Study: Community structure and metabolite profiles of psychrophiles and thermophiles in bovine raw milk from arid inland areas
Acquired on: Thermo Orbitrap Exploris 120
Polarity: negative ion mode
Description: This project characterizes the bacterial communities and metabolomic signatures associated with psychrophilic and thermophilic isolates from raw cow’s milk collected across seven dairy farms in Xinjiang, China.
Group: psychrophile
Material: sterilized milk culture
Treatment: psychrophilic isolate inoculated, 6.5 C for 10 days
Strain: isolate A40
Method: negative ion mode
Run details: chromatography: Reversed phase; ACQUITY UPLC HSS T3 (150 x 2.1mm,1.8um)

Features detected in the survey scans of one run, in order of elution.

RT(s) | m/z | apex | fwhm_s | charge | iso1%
265 | 461.099 | 2.6e4 | 16 | 1 | 29
265 | 325.073 | 2.5e4 | 2 | - | -
265 | 543.132 | 1.9e4 | 2 | - | -
265 | 173.958 | 1.0e4 | 12 | - | -
265 | 101.025 | 1.1e5 | 5 | - | -
266 | 355.021 | 2.2e4 | 17 | - | -
266 | 102.934 | 1.4e4 | 2 | - | -
266 | 227.166 | 1.2e4 | 3 | - | -
266 | 154.948 | 2.4e4 | 27 | - | -
266 | 341.110 | 1.1e4 | 12 | - | -
266 | 116.036 | 2.1e4 | 22 | - | -
266 | 199.135 | 2.1e4 | 11 | - | -
266 | 315.040 | 1.2e4 | 14 | - | -
266 | 281.141 | 1.1e4 | 4 | - | -
267 | 283.193 | 5.3e4 | 3 | 1 | 23
267 | 370.997 | 1.4e4 | 11 | - | -
267 | 283.105 | 1.2e4 | 2 | - | -
267 | 277.146 | 1.1e4 | 3 | - | -
267 | 469.189 | 1.1e4 | 9 | - | -
267 | 257.140 | 1.3e4 | 3 | - | -
267 | 298.248 | 1.2e4 | 19 | - | -
267 | 197.119 | 1.1e4 | 32 | - | -
267 | 271.156 | 1.1e4 | 28 | - | -
268 | 386.971 | 1.5e5 | 14 | - | -
268 | 325.019 | 8.2e4 | 14 | - | -
268 | 583.363 | 5.6e4 | 6 | 1 | 38
268 | 144.046 | 5.4e4 | 8 | - | -
268 | 417.003 | 2.5e4 | 21 | - | -
268 | 225.150 | 1.8e4 | 4 | - | -
268 | 484.979 | 1.7e4 | 16 | - | -
268 | 813.185 | 1.5e4 | 4 | 1 | 56
268 | 344.220 | 1.3e4 | 2 | - | -
268 | 239.093 | 1.0e4 | 8 | - | -
268 | 345.085 | 1.5e4 | 2 | - | -
268 | 269.140 | 1.4e4 | 6 | - | -
268 | 223.029 | 2.6e4 | 5 | - | -
268 | 295.156 | 1.6e4 | 2 | - | -
268 | 131.072 | 1.4e4 | 3 | - | -
268 | 263.058 | 1.3e4 | 2 | - | -
268 | 288.045 | 6.4e4 | 26 | - | -
268 | 207.103 | 2.7e4 | 2 | - | -
269 | 116.072 | 5.9e4 | 53 | - | -
269 | 221.083 | 1.7e4 | 3 | - | -
269 | 326.020 | 1.7e4 | 12 | - | -
269 | 213.114 | 1.3e4 | 7 | - | -
269 | 236.079 | 1.2e4 | 4 | - | -
269 | 241.040 | 1.1e4 | 3 | - | -
269 | 352.038 | 1.3e4 | 7 | - | -
269 | 387.971 | 4.3e4 | 12 | - | -
269 | 406.979 | 1.5e4 | 10 | - | -
269 | 172.099 | 1.2e4 | 9 | - | -
270 | 101.025 | 1.1e5 | 2 | - | -
270 | 324.022 | 3.3e4 | 19 | - | -
270 | 102.934 | 1.7e4 | 6 | - | -
270 | 464.949 | 1.3e4 | 23 | - | -
270 | 211.135 | 6.4e4 | 3 | 1 | 14
270 | 289.042 | 3.9e4 | 25 | - | -
270 | 213.056 | 3.6e4 | 4 | 1 | 18
270 | 330.840 | 2.0e4 | 27 | - | -
270 | 219.985 | 2.0e4 | 3 | - | -
270 | 404.982 | 4.9e4 | 14 | 1 | 39
270 | 173.056 | 1.1e4 | 13 | - | -
270 | 151.062 | 1.0e4 | 16 | - | -
270 | 248.925 | 1.0e4 | 9 | - | -
271 | 323.022 | 1.8e5 | 18 | - | -
271 | 388.968 | 2.7e4 | 15 | - | -
271 | 500.956 | 1.1e4 | 10 | - | -
271 | 490.946 | 1.1e4 | 7 | - | -
271 | 350.041 | 8.4e4 | 20 | 1 | 18
271 | 236.980 | 5.6e4 | 6 | - | -
271 | 455.209 | 1.9e4 | 4 | - | -
271 | 539.149 | 1.7e4 | 2 | - | -
271 | 523.098 | 5.3e4 | 2 | 1 | 15
271 | 344.980 | 4.3e4 | 3 | - | -
271 | 280.984 | 3.4e4 | 2 | - | -
271 | 238.073 | 1.5e4 | 4 | - | -
271 | 273.045 | 1.2e4 | 2 | - | -
271 | 131.091 | 1.1e4 | 26 | - | -
272 | 101.025 | 1.1e5 | 9 | - | -
272 | 123.903 | 7.3e4 | 7 | - | -
272 | 130.060 | 1.0e4 | 4 | - | -
272 | 114.057 | 1.6e4 | 16 | - | -
272 | 199.098 | 1.2e4 | 14 | - | -
273 | 195.901 | 1.0e4 | 2 | - | -
273 | 574.939 | 1.0e4 | 3 | - | -
273 | 118.927 | 6.4e4 | 16 | - | -
273 | 285.135 | 3.0e4 | 3 | - | -
273 | 115.921 | 2.4e4 | 7 | - | -
273 | 284.058 | 2.0e4 | 4 | - | -
273 | 271.193 | 1.8e4 | 5 | - | -
273 | 279.161 | 1.7e4 | 3 | - | -
273 | 211.062 | 1.4e4 | 3 | - | -
273 | 314.863 | 1.3e4 | 16 | - | -
274 | 351.019 | 1.9e4 | 3 | - | -
274 | 382.989 | 1.2e4 | 10 | - | -
274 | 466.030 | 1.1e4 | 2 | - | -
274 | 182.989 | 2.8e4 | 10 | - | -
274 | 132.901 | 2.5e4 | 14 | - | -
274 | 102.934 | 1.4e4 | 2 | - | -
274 | 332.003 | 1.0e4 | 6 | - | -
274 | 619.264 | 8.1e4 | 2 | 1 | 28
274 | 270.078 | 4.1e4 | 2 | - | -
274 | 329.235 | 2.9e4 | 6 | - | -
274 | 347.057 | 1.5e4 | 2 | - | -
274 | 173.056 | 1.1e4 | 5 | - | -
275 | 163.041 | 1.9e4 | 4 | - | -
275 | 323.048 | 1.1e4 | 12 | - | -
275 | 402.917 | 1.2e4 | 9 | - | -
275 | 102.028 | 1.0e4 | 6 | - | -
275 | 283.193 | 7.6e4 | 4 | - | -
275 | 379.078 | 1.4e4 | 2 | - | -
275 | 194.925 | 1.4e4 | 6 | - | -
275 | 325.203 | 1.1e4 | 7 | - | -
275 | 179.036 | 5.4e4 | 2 | - | -
275 | 241.145 | 2.4e4 | 5 | - | -
275 | 102.934 | 1.4e4 | 3 | - | -
276 | 323.900 | 1.2e4 | 2 | - | -
276 | 334.799 | 1.2e4 | 14 | - | -
276 | 310.932 | 1.2e4 | 10 | - | -
276 | 301.037 | 1.1e4 | 5 | - | -
276 | 195.901 | 1.0e4 | 2 | - | -
276 | 151.041 | 3.7e4 | 4 | - | -
276 | 194.894 | 2.6e4 | 11 | - | -
276 | 284.196 | 1.2e4 | 3 | - | -
276 | 390.876 | 1.0e4 | 13 | - | -
276 | 298.881 | 1.1e4 | 4 | - | -
277 | 354.958 | 1.5e4 | 25 | - | -
277 | 406.092 | 1.1e4 | 7 | - | -
277 | 315.022 | 3.4e4 | 61 | - | -
277 | 360.868 | 1.1e4 | 24 | - | -
277 | 238.084 | 1.1e4 | 2 | - | -
277 | 348.240 | 2.9e4 | 2 | - | -
277 | 241.040 | 1.4e4 | 2 | - | -
277 | 409.098 | 1.2e4 | 2 | - | -
278 | 309.172 | 8.7e4 | 2 | 1 | 23
278 | 223.029 | 3.6e4 | 4 | - | -
278 | 244.909 | 1.8e4 | 3 | - | -
278 | 116.923 | 1.5e4 | 9 | - | -
278 | 246.906 | 1.5e4 | 3 | - | -
278 | 100.934 | 2.1e5 | 2 | - | -
278 | 593.134 | 1.9e4 | 2 | - | -
278 | 196.985 | 5.8e4 | 4 | - | -
278 | 227.130 | 1.6e4 | 3 | - | -
278 | 403.105 | 1.6e4 | 2 | - | -
278 | 170.018 | 1.3e4 | 8 | - | -
278 | 195.901 | 1.2e4 | 2 | - | -
278 | 127.041 | 1.0e4 | 14 | - | -
279 | 149.047 | 1.3e4 | 3 | - | -
279 | 523.098 | 1.2e4 | 4 | - | -
279 | 261.118 | 4.9e4 | 2 | - | -
279 | 209.119 | 2.4e4 | 2 | - | -
279 | 361.043 | 1.9e4 | 1 | - | -
279 | 215.166 | 1.8e4 | 2 | - | -
280 | 135.972 | 4.2e4 | 19 | - | -
280 | 421.188 | 2.0e4 | 2 | - | -
280 | 642.095 | 1.1e4 | 20 | - | -
280 | 303.005 | 3.2e4 | 51 | - | -
280 | 276.920 | 2.9e4 | 41 | - | -
280 | 122.000 | 1.1e4 | 16 | - | -
280 | 194.918 | 2.9e4 | 2 | - | -
280 | 175.050 | 2.0e4 | 3 | - | -
280 | 321.111 | 1.3e4 | 1 | - | -
280 | 272.961 | 1.2e4 | 9 | - | -
281 | 402.931 | 1.2e4 | 7 | - | -
281 | 248.081 | 1.2e4 | 2 | - | -
281 | 183.989 | 1.1e4 | 12 | - | -
281 | 587.111 | 5.8e4 | 2 | 1 | 23
281 | 453.194 | 2.8e4 | 7 | 1 | 36
281 | 320.043 | 1.8e4 | 2 | - | -
281 | 508.956 | 1.7e4 | 2 | - | -
281 | 339.797 | 1.2e4 | 3 | - | -
281 | 132.901 | 2.9e4 | 5 | - | -
281 | 439.217 | 2.4e4 | 3 | - | -
281 | 285.127 | 2.0e4 | 2 | - | -
281 | 337.798 | 1.2e4 | 2 | - | -
281 | 199.098 | 1.1e4 | 2 | - | -
281 | 226.066 | 1.1e4 | 28 | - | -
281 | 387.979 | 2.9e4 | 10 | - | -
281 | 196.041 | 1.5e4 | 1 | - | -
281 | 451.178 | 1.5e4 | 10 | - | -
281 | 213.150 | 1.4e4 | 16 | - | -
281 | 338.796 | 1.3e4 | 11 | - | -
281 | 260.943 | 1.2e4 | 29 | - | -
281 | 215.034 | 1.2e4 | 3 | - | -
282 | 150.002 | 1.8e4 | 2 | - | -
282 | 219.052 | 1.4e4 | 3 | - | -
282 | 126.031 | 1.3e4 | 24 | - | -
282 | 197.023 | 1.2e4 | 10 | - | -
282 | 152.036 | 1.2e4 | 5 | - | -
282 | 425.199 | 1.7e4 | 2 | - | -
282 | 352.958 | 1.4e4 | 24 | - | -
282 | 351.959 | 1.2e4 | 18 | - | -
282 | 309.172 | 1.4e5 | 3 | 1 | 19
282 | 394.977 | 3.5e4 | 2 | - | -
282 | 324.931 | 3.1e4 | 2 | - | -
282 | 409.097 | 2.8e4 | 6 | - | -
282 | 545.066 | 2.8e4 | 18 | - | -
282 | 245.045 | 2.4e4 | 20 | - | -
282 | 344.908 | 1.3e4 | 31 | - | -
282 | 497.077 | 1.3e4 | 4 | - | -
282 | 138.971 | 1.2e4 | 13 | - | -
282 | 184.973 | 1.2e4 | 7 | - | -
282 | 142.999 | 1.2e4 | 10 | - | -
283 | 269.132 | 6.1e4 | 2 | 1 | 22
283 | 326.928 | 2.9e4 | 2 | - | -
283 | 467.230 | 2.0e4 | 3 | - | -
283 | 491.124 | 1.3e4 | 2 | - | -
283 | 145.015 | 1.3e4 | 11 | - | -
283 | 163.062 | 1.3e4 | 9 | - | -
283 | 143.072 | 1.3e4 | 12 | - | -
283 | 314.144 | 1.2e4 | 2 | - | -
283 | 177.056 | 1.2e4 | 29 | - | -
283 | 256.074 | 1.4e5 | 26 | 1 | 24
283 | 257.070 | 1.1e5 | 28 | - | -
283 | 411.113 | 3.4e4 | 2 | - | -
283 | 130.051 | 2.0e4 | 19 | - | -
283 | 553.094 | 1.9e4 | 3 | - | -
283 | 127.004 | 1.2e4 | 5 | - | -
283 | 124.989 | 1.2e4 | 10 | - | -
283 | 369.058 | 1.2e4 | 1 | - | -
283 | 329.154 | 2.0e5 | 2 | 1 | 22
283 | 356.173 | 1.6e5 | 2 | 1 | 24
283 | 220.147 | 7.5e4 | 2 | - | -
283 | 111.020 | 7.4e4 | 67 | - | -
283 | 587.361 | 3.5e4 | 2 | - | -
283 | 407.158 | 2.9e4 | 2 | - | -
283 | 270.208 | 2.7e4 | 2 | - | -
283 | 197.911 | 1.8e4 | 8 | - | -
283 | 297.085 | 1.6e4 | 1 | - | -
283 | 193.051 | 1.2e4 | 20 | - | -
283 | 123.903 | 1.0e5 | 14 | - | -
283 | 423.135 | 9.7e4 | 2 | 1 | 24
283 | 361.164 | 5.0e4 | 3 | - | -
283 | 391.108 | 3.5e4 | 2 | - | -
283 | 310.106 | 1.9e4 | 2 | - | -
283 | 467.143 | 1.8e4 | 2 | - | -
283 | 159.067 | 1.7e4 | 3 | - | -
283 | 495.066 | 1.7e4 | 2 | - | -
283 | 185.010 | 1.5e4 | 6 | - | -
283 | 171.948 | 1.4e4 | 11 | - | -
283 | 403.308 | 1.4e4 | 3 | - | -
283 | 327.967 | 1.4e4 | 8 | - | -
283 | 136.863 | 1.3e4 | 9 | - | -
283 | 188.065 | 1.2e4 | 2 | - | -
283 | 537.116 | 1.1e4 | 1 | - | -
284 | 331.000 | 5.4e4 | 85 | - | -
284 | 327.165 | 2.8e4 | 6 | - | -
284 | 467.173 | 2.5e4 | 2 | - | -
284 | 141.020 | 1.8e4 | 2 | - | -
284 | 174.952 | 1.5e4 | 2 | - | -
284 | 320.971 | 1.2e4 | 2 | - | -
284 | 102.957 | 1.1e4 | 25 | - | -
284 | 101.025 | 1.1e5 | 23 | - | -
284 | 273.884 | 8.8e4 | 53 | - | -
284 | 209.068 | 8.6e4 | 27 | - | -
284 | 246.887 | 5.2e4 | 58 | - | -
284 | 226.967 | 2.5e4 | 13 | - | -
284 | 274.891 | 1.4e4 | 11 | - | -
284 | 383.010 | 1.4e4 | 8 | - | -
284 | 353.014 | 1.4e4 | 3 | - | -
284 | 198.005 | 1.3e4 | 23 | - | -
284 | 150.999 | 1.2e4 | 4 | - | -
284 | 215.129 | 1.2e4 | 3 | - | -
284 | 399.183 | 1.1e4 | 1 | - | -
284 | 131.072 | 1.1e4 | 11 | - | -
284 | 348.972 | 1.9e4 | 16 | - | -
284 | 208.055 | 1.5e4 | 24 | - | -
284 | 501.185 | 1.4e4 | 2 | - | -
284 | 348.960 | 1.1e4 | 19 | - | -
285 | 399.219 | 1.3e4 | 1 | - | -
285 | 232.925 | 1.2e4 | 2 | - | -
285 | 705.301 | 7.9e4 | 3 | 1 | 39
285 | 528.946 | 1.2e4 | 5 | - | -
285 | 241.145 | 1.2e4 | 5 | - | -
285 | 335.048 | 1.1e4 | 10 | - | -
285 | 386.943 | 1.1e4 | 3 | - | -
285 | 211.062 | 1.0e4 | 6 | - | -
286 | 430.978 | 1.2e5 | 21 | - | -
286 | 194.918 | 2.7e4 | 3 | - | -
286 | 327.219 | 2.1e4 | 3 | - | -
286 | 439.214 | 1.9e4 | 2 | - | -
286 | 156.067 | 1.3e4 | 16 | - | -
286 | 210.989 | 1.1e4 | 18 | - | -
286 | 429.982 | 3.1e4 | 20 | - | -
286 | 502.063 | 1.4e4 | 6 | - | -
286 | 197.023 | 1.2e4 | 6 | - | -
286 | 512.969 | 1.2e4 | 1 | - | -
286 | 256.847 | 1.1e4 | 2 | - | -
286 | 255.056 | 1.1e4 | 6 | - | -
286 | 187.109 | 1.1e4 | 4 | - | -
286 | 295.156 | 2.2e4 | 2 | - | -
286 | 267.074 | 2.2e4 | 2 | - | -
286 | 546.067 | 1.6e4 | 5 | - | -
286 | 320.971 | 1.0e4 | 1 | - | -
286 | 239.872 | 1.0e4 | 4 | - | -
287 | 437.199 | 4.6e4 | 2 | 1 | 30
287 | 469.189 | 1.8e4 | 4 | - | -
287 | 105.020 | 1.6e4 | 13 | - | -
287 | 194.925 | 1.4e4 | 14 | - | -
287 | 443.090 | 3.3e4 | 2 | - | -
287 | 353.001 | 2.6e4 | 20 | 1 | 25
287 | 206.156 | 2.4e4 | 3 | - | -
287 | 221.032 | 2.3e4 | 2 | - | -
287 | 238.073 | 2.3e4 | 2 | - | -
287 | 573.237 | 1.2e4 | 1 | - | -
287 | 229.109 | 1.1e4 | 3 | - | -
287 | 431.979 | 4.2e4 | 21 | - | -
287 | 543.016 | 2.2e4 | 2 | - | -
287 | 377.071 | 1.9e4 | 2 | - | -
287 | 283.102 | 1.7e4 | 2 | - | -
287 | 215.166 | 1.3e4 | 8 | - | -
287 | 215.877 | 1.2e4 | 4 | - | -
288 | 114.935 | 1.3e5 | 1 | - | -
288 | 277.146 | 1.2e5 | 3 | 1 | 26
288 | 135.032 | 1.6e4 | 26 | - | -
288 | 140.036 | 1.2e4 | 6 | - | -
288 | 587.111 | 1.2e4 | 4 | - | -
288 | 239.068 | 1.2e5 | 2 | 1 | 13
288 | 651.124 | 6.5e4 | 2 | - | -
288 | 306.999 | 2.7e4 | 23 | - | -
288 | 194.895 | 2.7e4 | 2 | - | -
288 | 398.987 | 2.1e4 | 33 | - | -
288 | 432.977 | 1.9e4 | 13 | - | -
288 | 286.977 | 1.7e4 | 3 | - | -
288 | 116.925 | 1.6e4 | 15 | - | -
288 | 454.884 | 1.3e4 | 17 | - | -
288 | 133.051 | 1.0e4 | 14 | - | -
288 | 127.041 | 1.3e4 | 2 | - | -
288 | 288.046 | 1.1e4 | 9 | - | -
289 | 333.024 | 3.7e4 | 20 | - | -
289 | 281.177 | 1.3e4 | 3 | - | -
289 | 283.111 | 1.2e4 | 1 | - | -
289 | 190.052 | 1.1e4 | 2 | - | -
289 | 642.095 | 1.1e4 | 6 | - | -
289 | 372.809 | 1.1e4 | 7 | - | -
289 | 184.973 | 1.0e4 | 4 | - | -
289 | 129.020 | 3.6e4 | 56 | - | -
289 | 255.080 | 2.7e4 | 5 | - | -
289 | 130.984 | 2.6e4 | 10 | - | -
289 | 529.128 | 1.5e4 | 5 | - | -
289 | 197.910 | 1.3e4 | 6 | - | -
289 | 157.088 | 1.2e4 | 3 | - | -
289 | 399.183 | 1.1e4 | 3 | - | -
289 | 425.105 | 1.7e4 | 2 | - | -
289 | 149.025 | 1.3e4 | 7 | - | -
289 | 219.035 | 1.2e4 | 2 | - | -
289 | 308.982 | 1.2e4 | 4 | - | -
289 | 215.034 | 1.1e4 | 7 | - | -
289 | 158.010 | 1.0e4 | 3 | - | -
290 | 453.194 | 1.3e4 | 4 | - | -
290 | 398.827 | 1.1e4 | 4 | - | -
290 | 197.904 | 2.7e4 | 22 | - | -
290 | 349.116 | 1.4e4 | 1 | - | -
290 | 227.130 | 1.2e4 | 8 | - | -
290 | 127.004 | 1.1e4 | 4 | - | -
290 | 539.147 | 6.5e4 | 2 | 1 | 25
290 | 329.235 | 3.5e4 | 4 | - | -
290 | 225.150 | 2.3e4 | 3 | - | -
290 | 230.910 | 1.9e4 | 28 | - | -
290 | 439.178 | 1.5e4 | 9 | - | -
290 | 294.886 | 1.3e4 | 13 | - | -
290 | 337.798 | 1.1e4 | 6 | - | -
291 | 214.834 | 1.1e4 | 2 | - | -
291 | 287.224 | 1.7e4 | 2 | - | -
291 | 290.895 | 1.6e4 | 41 | - | -
291 | 194.925 | 1.3e4 | 4 | - | -
291 | 285.208 | 8.0e4 | 4 | 1 | 23
291 | 115.921 | 3.9e4 | 16 | - | -
292 | 110.025 | 1.1e4 | 28 | - | -
292 | 278.908 | 1.1e4 | 3 | - | -
292 | 165.020 | 6.9e4 | 93 | - | -
292 | 194.917 | 3.2e4 | 4 | - | -
292 | 270.890 | 2.6e4 | 39 | - | -
292 | 408.919 | 1.3e4 | 8 | - | -
292 | 517.084 | 1.3e4 | 2 | - | -
292 | 305.177 | 1.2e4 | 2 | - | -
292 | 123.903 | 8.4e4 | 5 | - | -
292 | 287.123 | 3.0e4 | 2 | - | -
292 | 350.862 | 2.8e4 | 23 | - | -
292 | 269.047 | 2.6e4 | 3 | - | -
292 | 223.135 | 1.4e4 | 4 | - | -
292 | 151.062 | 1.3e4 | 9 | - | -
292 | 197.119 | 1.0e4 | 4 | - | -
292 | 444.976 | 3.1e4 | 3 | - | -
292 | 166.925 | 1.3e4 | 30 | - | -
292 | 226.066 | 1.3e4 | 14 | - | -
292 | 905.495 | 1.3e4 | 2 | - | -
292 | 394.105 | 1.2e4 | 2 | - | -
292 | 380.978 | 1.0e4 | 1 | - | -
292 | 138.057 | 1.0e4 | 3 | - | -
292 | 145.015 | 1.0e4 | 11 | - | -
293 | 283.069 | 1.1e5 | 2 | 1 | 13
293 | 125.036 | 1.3e4 | 25 | - | -
293 | 179.036 | 1.1e4 | 5 | - | -
293 | 263.130 | 1.0e5 | 2 | 1 | 13
293 | 185.119 | 1.3e4 | 17 | - | -
293 | 167.036 | 1.2e4 | 7 | - | -
293 | 440.107 | 1.1e4 | 5 | - | -
293 | 173.958 | 1.1e4 | 7 | - | -
293 | 327.255 | 1.0e4 | 10 | - | -
